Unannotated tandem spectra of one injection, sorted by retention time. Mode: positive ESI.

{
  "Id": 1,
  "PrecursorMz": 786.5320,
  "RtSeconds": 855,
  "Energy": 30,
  "ions": [[184.073,100]]
}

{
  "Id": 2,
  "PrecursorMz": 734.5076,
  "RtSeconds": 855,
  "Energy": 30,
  "ions": [[625.574,42],[565.518,100],[395.448,50],[184.073,87],[94.071,46]]
}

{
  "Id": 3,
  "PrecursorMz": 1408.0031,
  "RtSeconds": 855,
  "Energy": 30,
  "ions": [[1156.955,16],[771.750,13],[604.538,66],[603.532,100],[522.112,13]]
}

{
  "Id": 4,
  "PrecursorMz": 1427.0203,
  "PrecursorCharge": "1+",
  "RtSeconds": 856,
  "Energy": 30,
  "ions": [[298.018,100],[211.291,89]]
}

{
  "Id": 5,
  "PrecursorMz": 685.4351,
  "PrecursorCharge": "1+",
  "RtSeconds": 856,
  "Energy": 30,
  "ions": [[685.435,100],[76.160,6]]
}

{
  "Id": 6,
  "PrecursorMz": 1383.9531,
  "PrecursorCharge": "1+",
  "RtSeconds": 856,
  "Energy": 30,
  "ions": [[781.508,35],[663.453,41],[579.521,50],[578.521,100],[577.518,56],[495.269,32]]
}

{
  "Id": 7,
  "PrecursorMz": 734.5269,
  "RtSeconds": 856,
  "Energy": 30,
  "ions": [[565.529,48],[551.329,46],[256.516,42],[184.074,100],[146.487,42]]
}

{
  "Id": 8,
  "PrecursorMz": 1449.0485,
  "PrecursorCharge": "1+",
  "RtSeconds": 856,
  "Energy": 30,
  "ions": [[561.228,21],[349.830,23],[184.073,100]]
}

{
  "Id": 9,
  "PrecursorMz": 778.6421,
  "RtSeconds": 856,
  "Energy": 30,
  "ions": [[186.078,23],[185.077,33],[184.073,100],[116.143,16]]
}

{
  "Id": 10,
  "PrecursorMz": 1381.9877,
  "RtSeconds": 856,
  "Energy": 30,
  "ions": [[998.351,4],[780.181,5],[741.409,5],[579.525,6],[578.521,79],[577.519,100],[364.836,4]]
}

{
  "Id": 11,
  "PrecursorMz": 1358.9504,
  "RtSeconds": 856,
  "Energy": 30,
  "ions": [[664.459,100],[246.531,86],[240.884,91]]
}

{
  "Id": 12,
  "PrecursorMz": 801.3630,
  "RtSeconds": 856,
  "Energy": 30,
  "ions": [[185.077,5],[184.073,100]]
}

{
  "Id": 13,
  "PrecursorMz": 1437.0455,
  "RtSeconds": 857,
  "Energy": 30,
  "ions": [[921.405,13],[578.526,72],[577.520,100],[436.344,11],[370.199,11],[264.874,14],[184.073,87]]
}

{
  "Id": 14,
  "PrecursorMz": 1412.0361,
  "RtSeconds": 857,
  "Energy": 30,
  "ions": [[708.333,50],[369.437,48],[184.074,100],[146.175,64]]
}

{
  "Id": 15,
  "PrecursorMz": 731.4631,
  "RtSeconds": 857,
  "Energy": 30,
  "ions": [[680.955,24],[590.522,100],[589.525,52],[355.233,24],[205.806,22],[184.073,34],[97.100,22]]
}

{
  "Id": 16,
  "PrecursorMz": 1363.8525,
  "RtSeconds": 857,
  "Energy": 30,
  "ions": [[976.006,11],[953.553,15],[720.371,14],[701.412,100],[642.533,12],[436.075,14],[395.738,10],[285.242,14],[269.025,10],[222.820,11]]
}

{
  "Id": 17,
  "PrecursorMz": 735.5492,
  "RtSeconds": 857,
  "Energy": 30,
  "ions": [[566.518,44],[495.268,46],[308.152,35],[185.128,100],[113.903,36]]
}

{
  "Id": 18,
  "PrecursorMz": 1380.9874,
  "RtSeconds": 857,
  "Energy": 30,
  "ions": [[578.522,12],[577.518,100]]
}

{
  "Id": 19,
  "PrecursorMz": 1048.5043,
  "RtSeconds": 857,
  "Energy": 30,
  "ions": [[822.194,91],[773.643,100],[575.693,91],[144.100,81],[130.160,89]]
}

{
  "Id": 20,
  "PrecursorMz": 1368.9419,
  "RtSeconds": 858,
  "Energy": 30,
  "ions": [[1275.983,28],[974.957,33],[663.463,70],[607.394,100],[551.327,69],[495.267,50],[407.679,34],[295.944,31],[223.890,30]]
}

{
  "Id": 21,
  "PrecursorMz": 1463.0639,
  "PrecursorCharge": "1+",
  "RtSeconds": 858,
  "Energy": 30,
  "ions": [[839.264,7],[604.542,16],[603.533,26],[578.527,21],[577.521,13],[533.666,9],[197.951,8],[184.073,100]]
}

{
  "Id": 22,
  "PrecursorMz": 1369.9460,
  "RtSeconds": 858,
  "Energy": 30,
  "ions": [[663.453,85],[607.391,100],[607.268,5],[551.328,82],[495.266,53],[439.205,6]]
}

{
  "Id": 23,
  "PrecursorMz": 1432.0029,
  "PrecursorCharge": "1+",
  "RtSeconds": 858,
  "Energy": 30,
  "ions": [[629.546,95],[627.539,100],[254.755,81],[156.132,81]]
}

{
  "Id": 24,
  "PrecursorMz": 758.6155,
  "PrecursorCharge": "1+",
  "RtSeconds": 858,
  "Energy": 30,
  "ions": [[560.543,6],[250.253,36],[238.253,6],[184.073,100]]
}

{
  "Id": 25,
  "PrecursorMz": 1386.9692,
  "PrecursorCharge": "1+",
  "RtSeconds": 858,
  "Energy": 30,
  "ions": [[646.641,100],[499.222,86],[314.443,89],[221.627,85],[221.126,87]]
}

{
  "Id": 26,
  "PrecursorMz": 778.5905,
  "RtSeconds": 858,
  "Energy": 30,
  "ions": [[186.078,21],[185.077,30],[184.073,100],[116.143,11]]
}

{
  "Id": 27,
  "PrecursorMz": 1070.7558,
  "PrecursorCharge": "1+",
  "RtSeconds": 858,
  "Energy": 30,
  "ions": [[607.401,100],[312.125,83],[201.113,83],[119.143,74]]
}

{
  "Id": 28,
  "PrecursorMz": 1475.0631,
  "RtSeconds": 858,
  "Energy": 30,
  "ions": [[1300.224,51],[1081.359,46],[463.667,52],[184.073,100]]
}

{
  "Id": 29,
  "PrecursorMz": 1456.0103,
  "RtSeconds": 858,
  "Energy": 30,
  "ions": [[249.815,100],[248.643,77]]
}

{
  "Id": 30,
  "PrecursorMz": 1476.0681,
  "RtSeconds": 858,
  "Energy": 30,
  "ions": [[620.344,37],[577.519,66],[436.691,39],[194.767,37],[184.074,100]]
}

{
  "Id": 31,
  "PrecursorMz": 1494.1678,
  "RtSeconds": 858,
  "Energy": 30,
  "ions": [[185.077,8],[184.073,100]]
}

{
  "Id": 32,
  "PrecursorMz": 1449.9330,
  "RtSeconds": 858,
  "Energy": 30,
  "ions": [[288.653,47],[257.829,37],[184.073,100]]
}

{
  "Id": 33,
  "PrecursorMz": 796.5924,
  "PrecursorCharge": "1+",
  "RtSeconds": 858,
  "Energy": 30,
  "ions": [[739.545,80],[738.546,15],[616.551,9],[615.551,100],[614.547,21],[184.073,40],[146.982,9],[86.096,12]]
}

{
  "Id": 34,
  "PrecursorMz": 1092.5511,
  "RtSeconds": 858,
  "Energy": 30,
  "ions": [[262.559,96],[228.309,100]]
}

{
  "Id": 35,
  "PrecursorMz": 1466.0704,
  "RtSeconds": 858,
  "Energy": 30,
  "ions": [[244.495,24],[235.667,21],[184.074,100]]
}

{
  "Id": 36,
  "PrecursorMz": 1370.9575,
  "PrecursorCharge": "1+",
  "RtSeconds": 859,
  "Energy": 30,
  "ions": [[664.458,9],[663.453,86],[608.394,10],[607.391,100],[552.333,6],[551.328,93],[496.271,6],[495.266,65],[439.204,7]]
}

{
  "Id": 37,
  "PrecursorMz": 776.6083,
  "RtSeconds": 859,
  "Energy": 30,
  "ions": [[185.077,13],[184.073,100]]
}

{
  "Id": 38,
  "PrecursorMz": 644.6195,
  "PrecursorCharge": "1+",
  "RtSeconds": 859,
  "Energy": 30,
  "ions": [[218.876,44],[133.085,72],[125.133,41],[114.063,68],[113.059,85],[111.117,46],[89.060,100],[86.866,44],[83.049,50]]
}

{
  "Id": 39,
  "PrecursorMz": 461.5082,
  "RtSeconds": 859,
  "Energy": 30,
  "ions": [[164.964,37],[125.132,39],[111.117,81],[97.101,100],[85.101,64],[83.086,48],[71.086,69],[69.070,43],[57.070,48]]
}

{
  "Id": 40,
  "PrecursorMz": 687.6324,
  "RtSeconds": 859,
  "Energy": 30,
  "ions": [[560.082,30],[457.532,28],[232.926,26],[206.200,27],[173.081,41],[114.062,33],[113.060,100],[95.049,31]]
}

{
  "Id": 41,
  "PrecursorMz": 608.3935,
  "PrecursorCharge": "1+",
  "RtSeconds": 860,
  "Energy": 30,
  "ions": [[608.391,4],[552.332,32],[551.329,7],[496.269,100],[495.266,40],[440.207,34],[439.203,26],[384.143,8],[383.142,7]]
}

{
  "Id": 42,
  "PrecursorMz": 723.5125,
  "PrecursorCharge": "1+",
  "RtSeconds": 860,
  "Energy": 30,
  "ions": [[687.057,64],[665.454,100],[517.176,71],[312.119,57],[269.004,67],[221.976,62],[132.121,67],[108.078,55]]
}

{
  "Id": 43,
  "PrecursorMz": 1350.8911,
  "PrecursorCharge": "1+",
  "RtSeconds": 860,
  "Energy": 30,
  "ions": [[1288.771,26],[702.504,27],[688.449,39],[687.446,79],[686.442,100],[685.440,34]]
}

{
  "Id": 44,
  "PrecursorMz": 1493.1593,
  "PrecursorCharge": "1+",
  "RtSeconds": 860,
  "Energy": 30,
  "ions": [[185.077,4],[184.073,100]]
}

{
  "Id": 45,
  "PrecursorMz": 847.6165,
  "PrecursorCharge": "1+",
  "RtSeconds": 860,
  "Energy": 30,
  "ions": [[631.564,49],[603.572,100],[591.536,37],[341.784,38],[184.075,48],[102.055,71]]
}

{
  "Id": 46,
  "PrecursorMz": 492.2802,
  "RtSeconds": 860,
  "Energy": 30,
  "ions": [[404.859,49],[387.177,52],[168.156,57],[111.081,53],[102.128,100],[92.997,62]]
}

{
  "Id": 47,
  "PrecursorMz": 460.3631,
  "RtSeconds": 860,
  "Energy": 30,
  "ions": [[383.316,100],[159.066,94],[119.085,77],[88.112,90],[69.960,47]]
}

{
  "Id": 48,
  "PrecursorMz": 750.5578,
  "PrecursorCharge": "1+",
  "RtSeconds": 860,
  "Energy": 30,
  "ions": [[184.073,5],[88.112,100]]
}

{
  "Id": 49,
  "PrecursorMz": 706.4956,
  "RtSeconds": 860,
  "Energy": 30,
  "ions": [[664.458,4],[663.456,26],[608.398,9],[607.391,69],[552.330,10],[551.328,87],[496.269,10],[495.266,100],[439.204,15]]
}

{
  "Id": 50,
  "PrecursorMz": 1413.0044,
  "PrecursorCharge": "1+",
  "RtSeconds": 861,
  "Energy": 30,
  "ions": [[1248.364,100],[337.228,100],[195.276,82]]
}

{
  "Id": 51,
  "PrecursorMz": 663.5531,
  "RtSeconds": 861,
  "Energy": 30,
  "ions": [[663.562,13],[608.394,4],[607.391,22],[552.331,9],[551.328,57],[496.269,13],[495.265,100],[439.203,26],[383.141,4]]
}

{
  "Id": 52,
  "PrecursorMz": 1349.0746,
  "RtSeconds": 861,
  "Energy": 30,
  "ions": [[1114.063,10],[686.440,78],[685.434,100],[663.450,14],[607.396,13],[583.522,8],[495.265,10],[195.831,8]]
}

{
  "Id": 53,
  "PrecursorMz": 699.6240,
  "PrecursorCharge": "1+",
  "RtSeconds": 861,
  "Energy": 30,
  "ions": [[241.308,97],[83.648,100]]
}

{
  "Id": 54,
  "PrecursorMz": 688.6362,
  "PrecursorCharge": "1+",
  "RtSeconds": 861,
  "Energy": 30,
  "ions": [[587.180,53],[494.462,44],[363.741,44],[325.273,80],[133.087,67],[113.060,100],[89.060,85],[78.086,40]]
}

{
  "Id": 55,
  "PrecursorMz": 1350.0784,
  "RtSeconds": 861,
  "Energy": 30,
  "ions": [[687.436,43],[686.439,100],[685.445,67],[496.493,39],[469.561,38],[291.707,31],[247.883,31],[148.832,32]]
}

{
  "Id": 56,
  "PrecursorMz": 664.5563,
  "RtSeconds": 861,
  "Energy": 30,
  "ions": [[664.564,26],[608.394,28],[553.333,6],[552.331,64],[551.328,16],[497.271,7],[496.269,100],[495.266,39],[440.207,21],[439.202,13]]
}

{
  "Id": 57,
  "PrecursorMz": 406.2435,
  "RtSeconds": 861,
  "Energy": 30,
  "ions": [[312.668,86],[278.710,86],[260.161,98],[171.951,90],[151.987,93],[150.120,85],[105.983,100],[103.995,82],[76.104,85],[55.991,95]]
}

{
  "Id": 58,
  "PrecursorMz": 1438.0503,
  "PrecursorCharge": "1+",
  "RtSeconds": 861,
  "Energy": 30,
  "ions": [[797.605,100],[796.588,61],[738.532,87],[737.511,65],[614.545,96],[613.519,65],[578.520,40],[551.795,34],[353.268,37],[184.073,53]]
}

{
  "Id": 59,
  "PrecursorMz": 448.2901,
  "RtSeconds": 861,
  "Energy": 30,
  "ions": [[380.370,29],[377.746,33],[187.499,30],[151.235,30],[96.167,28],[92.802,27],[88.112,100],[65.339,30],[54.296,34],[50.209,31]]
}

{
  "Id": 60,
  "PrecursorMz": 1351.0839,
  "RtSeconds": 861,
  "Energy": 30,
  "ions": [[794.093,83],[636.733,100],[261.069,84],[253.451,95]]
}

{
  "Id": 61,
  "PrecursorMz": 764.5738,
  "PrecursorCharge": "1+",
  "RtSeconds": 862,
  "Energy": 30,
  "ions": [[102.128,100]]
}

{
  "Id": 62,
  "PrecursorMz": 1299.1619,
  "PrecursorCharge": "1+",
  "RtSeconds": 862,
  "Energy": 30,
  "ions": [[271.985,23],[173.081,100]]
}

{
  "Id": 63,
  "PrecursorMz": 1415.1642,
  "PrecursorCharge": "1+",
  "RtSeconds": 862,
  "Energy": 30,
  "ions": [[279.921,26],[257.169,26],[184.074,100]]
}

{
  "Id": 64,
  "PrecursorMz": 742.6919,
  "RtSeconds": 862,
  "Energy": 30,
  "ions": [[622.338,7],[571.552,40],[102.127,100],[91.975,6]]
}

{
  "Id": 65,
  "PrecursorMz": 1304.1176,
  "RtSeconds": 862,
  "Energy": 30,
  "ions": [[664.562,6],[663.559,100],[608.399,5],[607.388,26],[551.328,21],[495.264,18]]
}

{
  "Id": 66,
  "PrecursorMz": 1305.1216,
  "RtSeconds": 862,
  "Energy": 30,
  "ions": [[1265.494,6],[1187.478,6],[664.559,100],[663.558,96],[608.397,24],[607.390,10],[552.334,17],[551.328,23],[496.273,13],[495.266,20]]
}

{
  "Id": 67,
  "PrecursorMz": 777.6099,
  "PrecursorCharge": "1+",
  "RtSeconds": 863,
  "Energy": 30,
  "ions": [[186.078,11],[185.077,23],[184.073,100]]
}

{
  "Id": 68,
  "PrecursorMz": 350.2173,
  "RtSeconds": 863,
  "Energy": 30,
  "ions": [[343.974,86],[287.588,100],[219.958,87],[218.175,79],[152.741,81],[135.717,95],[132.224,91],[99.501,88],[70.527,81]]
}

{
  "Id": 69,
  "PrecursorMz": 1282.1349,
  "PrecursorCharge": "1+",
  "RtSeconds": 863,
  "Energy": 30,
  "ions": [[708.848,33],[435.889,38],[173.082,100],[166.209,30],[158.991,31]]
}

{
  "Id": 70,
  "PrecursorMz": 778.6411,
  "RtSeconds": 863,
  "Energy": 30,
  "ions": [[186.078,25],[185.076,37],[184.073,100],[99.391,5]]
}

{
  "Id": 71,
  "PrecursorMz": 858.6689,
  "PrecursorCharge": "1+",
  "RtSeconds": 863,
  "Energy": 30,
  "ions": [[799.528,18],[676.541,9],[675.531,64],[642.949,8],[603.535,28],[461.403,6],[392.396,7],[252.005,8],[184.073,100],[146.982,30]]
}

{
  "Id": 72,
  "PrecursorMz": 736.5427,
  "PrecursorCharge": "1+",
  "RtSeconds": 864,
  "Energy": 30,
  "ions": [[349.112,100],[330.971,99],[286.197,99],[129.639,98],[122.234,93],[103.152,97]]
}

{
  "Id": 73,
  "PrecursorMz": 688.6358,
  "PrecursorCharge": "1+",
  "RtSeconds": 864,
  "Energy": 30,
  "ions": [[549.527,60],[489.578,42],[460.061,43],[432.369,42],[334.685,44],[326.280,44],[298.246,100],[297.244,61],[150.067,46]]
}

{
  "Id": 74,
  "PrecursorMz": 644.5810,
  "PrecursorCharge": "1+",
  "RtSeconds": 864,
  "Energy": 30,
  "ions": [[203.813,36],[133.086,67],[114.063,57],[113.060,96],[111.116,32],[89.060,100],[83.049,43]]
}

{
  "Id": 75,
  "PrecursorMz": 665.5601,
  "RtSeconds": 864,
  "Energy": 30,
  "ions": [[665.566,98],[609.399,36],[553.335,71],[552.333,30],[497.273,100],[496.269,67],[495.268,14],[441.210,11],[440.206,25],[73.951,7]]
}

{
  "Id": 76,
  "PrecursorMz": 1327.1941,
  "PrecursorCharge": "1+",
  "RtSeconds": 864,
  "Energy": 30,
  "ions": [[686.441,89],[685.439,100],[664.553,56],[663.553,58],[226.776,19],[193.153,19],[173.894,17]]
}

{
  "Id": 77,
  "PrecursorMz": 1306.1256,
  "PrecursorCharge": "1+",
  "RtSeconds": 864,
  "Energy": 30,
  "ions": [[1110.743,29],[665.564,76],[664.557,100],[663.554,53],[435.693,30],[230.113,24],[148.808,27]]
}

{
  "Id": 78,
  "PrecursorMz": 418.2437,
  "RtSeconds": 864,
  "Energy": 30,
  "ions": [[179.929,34],[88.112,100],[78.114,38],[68.982,42],[65.504,43],[55.448,37]]
}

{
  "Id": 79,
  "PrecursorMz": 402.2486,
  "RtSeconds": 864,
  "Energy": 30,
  "ions": [[110.373,38],[88.112,100],[58.794,41],[54.088,39],[53.791,42]]
}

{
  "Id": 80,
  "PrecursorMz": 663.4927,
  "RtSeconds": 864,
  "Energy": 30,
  "ions": [[607.391,26],[552.332,7],[551.328,59],[496.269,10],[495.266,100],[439.203,27]]
}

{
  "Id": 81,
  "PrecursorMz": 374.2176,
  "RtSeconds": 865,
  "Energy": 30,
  "ions": [[257.245,57],[196.775,49],[138.993,54],[88.112,100]]
}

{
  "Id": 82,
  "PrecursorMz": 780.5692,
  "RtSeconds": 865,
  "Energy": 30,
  "ions": [[358.736,5],[184.073,11],[140.068,10],[118.122,100]]
}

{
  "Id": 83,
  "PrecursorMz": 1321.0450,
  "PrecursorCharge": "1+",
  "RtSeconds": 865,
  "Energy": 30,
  "ions": [[737.899,98],[683.604,100],[364.359,98],[187.726,94]]
}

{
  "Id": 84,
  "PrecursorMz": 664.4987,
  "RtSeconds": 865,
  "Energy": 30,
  "ions": [[608.394,29],[552.332,59],[551.328,19],[496.269,100],[495.266,41],[440.207,23],[439.203,16]]
}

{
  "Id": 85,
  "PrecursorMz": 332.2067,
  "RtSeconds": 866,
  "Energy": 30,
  "ions": [[172.226,64],[133.923,57],[123.758,72],[97.631,55],[88.112,100],[83.031,58],[69.534,63],[55.715,58],[52.807,65],[50.795,65]]
}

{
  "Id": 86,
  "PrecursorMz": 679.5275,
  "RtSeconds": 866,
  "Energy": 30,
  "ions": [[663.463,39],[607.394,96],[551.331,87],[495.268,100],[439.202,26]]
}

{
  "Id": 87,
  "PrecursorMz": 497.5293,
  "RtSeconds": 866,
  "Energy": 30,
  "ions": [[409.147,71],[194.780,72],[175.120,64],[81.056,69],[59.060,100]]
}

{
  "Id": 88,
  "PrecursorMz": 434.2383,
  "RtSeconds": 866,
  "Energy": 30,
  "ions": [[111.116,52],[97.101,75],[88.112,100],[83.085,44],[74.096,46],[71.086,46],[69.070,68],[59.060,47],[57.070,70],[55.022,49]]
}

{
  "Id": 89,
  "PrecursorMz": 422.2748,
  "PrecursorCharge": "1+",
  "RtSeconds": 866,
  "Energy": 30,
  "ions": [[228.995,100],[178.057,83],[81.088,96]]
}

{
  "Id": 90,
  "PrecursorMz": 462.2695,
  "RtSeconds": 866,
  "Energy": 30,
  "ions": [[393.829,45],[123.960,51],[102.128,85],[97.065,54],[88.112,100],[66.906,43]]
}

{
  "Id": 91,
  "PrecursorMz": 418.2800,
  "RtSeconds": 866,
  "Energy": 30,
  "ions": [[152.913,47],[98.935,43],[97.066,47],[88.112,100],[59.061,51]]
}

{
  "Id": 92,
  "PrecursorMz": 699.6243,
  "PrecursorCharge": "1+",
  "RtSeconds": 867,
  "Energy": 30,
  "ions": [[631.962,100],[412.495,98],[347.052,96],[262.218,87],[252.144,96],[120.067,98],[78.995,89]]
}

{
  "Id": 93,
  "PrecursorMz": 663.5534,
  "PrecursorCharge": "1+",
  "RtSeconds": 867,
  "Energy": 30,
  "ions": [[608.394,4],[607.391,23],[552.331,11],[551.328,58],[496.269,14],[495.266,100],[439.203,28],[383.141,4]]
}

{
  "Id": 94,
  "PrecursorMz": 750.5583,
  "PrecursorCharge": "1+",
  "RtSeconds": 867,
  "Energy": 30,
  "ions": [[184.073,5],[88.112,100]]
}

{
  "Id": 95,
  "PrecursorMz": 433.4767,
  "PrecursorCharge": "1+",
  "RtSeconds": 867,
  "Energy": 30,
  "ions": [[424.279,39],[91.986,39],[88.112,88],[83.085,42],[70.026,34],[59.060,100],[57.070,50],[52.932,32]]
}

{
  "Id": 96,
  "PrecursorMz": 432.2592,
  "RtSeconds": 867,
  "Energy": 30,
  "ions": [[355.282,29],[113.845,28],[106.975,24],[88.112,100],[81.051,23],[78.967,22]]
}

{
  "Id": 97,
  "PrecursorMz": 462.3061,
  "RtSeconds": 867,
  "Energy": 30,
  "ions": [[160.760,42],[140.530,45],[97.065,65],[88.112,100],[62.730,50],[53.678,42]]
}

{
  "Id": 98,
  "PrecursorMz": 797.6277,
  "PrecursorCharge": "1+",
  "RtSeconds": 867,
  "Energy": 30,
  "ions": [[738.524,13],[614.536,19],[592.540,6],[185.077,14],[184.073,100],[146.982,21],[86.096,10]]
}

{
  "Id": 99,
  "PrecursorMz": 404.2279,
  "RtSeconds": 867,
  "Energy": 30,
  "ions": [[113.059,38],[102.127,38],[88.112,100],[59.060,51]]
}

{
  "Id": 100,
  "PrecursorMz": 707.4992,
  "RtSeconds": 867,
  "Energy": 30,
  "ions": [[707.494,7],[663.456,38],[608.396,14],[607.392,82],[566.523,33],[552.334,14],[551.329,95],[496.272,11],[495.266,100],[439.204,12]]
}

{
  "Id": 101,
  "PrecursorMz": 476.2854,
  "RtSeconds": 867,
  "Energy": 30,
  "ions": [[315.226,51],[270.547,53],[88.112,100],[59.060,52]]
}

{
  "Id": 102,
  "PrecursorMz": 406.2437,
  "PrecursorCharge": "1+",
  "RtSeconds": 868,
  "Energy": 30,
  "ions": [[134.038,85],[97.065,95],[88.112,100],[66.072,89],[50.064,89]]
}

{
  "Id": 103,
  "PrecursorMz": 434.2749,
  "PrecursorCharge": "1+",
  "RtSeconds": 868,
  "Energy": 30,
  "ions": [[92.063,32],[90.918,43],[88.112,100],[59.060,53]]
}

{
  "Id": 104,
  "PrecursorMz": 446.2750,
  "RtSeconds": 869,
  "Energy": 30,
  "ions": [[208.541,27],[124.418,29],[88.112,100],[54.405,29]]
}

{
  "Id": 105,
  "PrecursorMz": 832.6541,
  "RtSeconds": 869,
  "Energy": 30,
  "ions": [[604.535,20],[239.014,8],[198.054,6],[184.073,100],[164.048,7]]
}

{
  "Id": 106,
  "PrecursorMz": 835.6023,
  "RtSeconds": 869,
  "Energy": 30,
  "ions": [[835.606,18],[776.530,21],[652.534,60],[651.541,16],[630.556,14],[629.557,7],[318.719,5],[230.234,5],[184.073,100],[146.981,65]]
}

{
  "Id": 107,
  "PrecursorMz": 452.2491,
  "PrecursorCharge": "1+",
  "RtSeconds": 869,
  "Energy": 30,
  "ions": [[239.151,100],[133.085,80],[89.060,92],[88.112,72],[59.925,65]]
}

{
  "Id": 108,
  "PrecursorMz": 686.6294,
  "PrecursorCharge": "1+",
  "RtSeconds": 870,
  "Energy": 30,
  "ions": [[608.463,100],[104.275,87],[86.245,94]]
}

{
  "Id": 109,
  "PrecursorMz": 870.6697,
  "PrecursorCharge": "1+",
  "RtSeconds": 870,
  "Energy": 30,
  "ions": [[812.616,5],[184.073,100],[100.327,5],[92.830,6]]
}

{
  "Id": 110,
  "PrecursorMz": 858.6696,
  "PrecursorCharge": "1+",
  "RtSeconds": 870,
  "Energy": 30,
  "ions": [[603.544,7],[346.905,4],[184.073,100],[170.916,4],[144.139,4],[111.044,4]]
}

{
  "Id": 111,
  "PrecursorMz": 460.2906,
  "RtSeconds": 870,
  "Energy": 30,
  "ions": [[383.316,48],[318.770,28],[220.932,31],[159.065,100],[119.085,38],[88.112,59],[59.060,42]]
}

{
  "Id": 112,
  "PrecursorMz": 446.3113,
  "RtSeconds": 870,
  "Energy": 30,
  "ions": [[436.683,27],[284.014,27],[99.044,31],[88.112,100],[59.060,43]]
}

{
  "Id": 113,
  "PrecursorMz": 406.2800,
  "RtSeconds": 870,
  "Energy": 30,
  "ions": [[243.278,56],[88.112,100],[58.945,56]]
}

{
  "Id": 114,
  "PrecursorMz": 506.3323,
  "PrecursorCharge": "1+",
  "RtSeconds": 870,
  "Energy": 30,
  "ions": [[350.384,40],[205.139,37],[93.029,39],[88.112,100],[59.060,36]]
}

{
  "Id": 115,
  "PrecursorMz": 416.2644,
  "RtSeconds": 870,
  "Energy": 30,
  "ions": [[122.512,52],[121.731,57],[88.112,100],[51.956,54]]
}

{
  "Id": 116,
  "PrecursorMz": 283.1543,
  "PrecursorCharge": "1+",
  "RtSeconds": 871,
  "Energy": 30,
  "ions": [[69.685,100],[67.969,83],[66.075,90],[55.771,84]]
}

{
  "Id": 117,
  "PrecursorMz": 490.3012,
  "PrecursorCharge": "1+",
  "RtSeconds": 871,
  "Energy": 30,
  "ions": [[145.883,33],[97.065,40],[93.405,31],[88.112,100],[64.201,28],[52.416,29]]
}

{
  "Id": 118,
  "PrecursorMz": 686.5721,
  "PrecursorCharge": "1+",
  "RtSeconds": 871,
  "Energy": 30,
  "ions": [[401.548,100],[239.212,80]]
}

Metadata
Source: Caenorhabditis elegans
Instrument: Thermo Orbitrap ID-X Tribrid
Study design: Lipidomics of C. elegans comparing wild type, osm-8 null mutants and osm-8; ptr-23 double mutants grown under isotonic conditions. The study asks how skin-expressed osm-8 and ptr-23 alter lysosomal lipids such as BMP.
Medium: NGM plates with OP50, 51 mM NaCl
Method: positive mode lipidomics, C18
Genotype: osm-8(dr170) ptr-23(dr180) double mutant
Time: day 1 adult
Material: whole worms (day 1 adults)
Study: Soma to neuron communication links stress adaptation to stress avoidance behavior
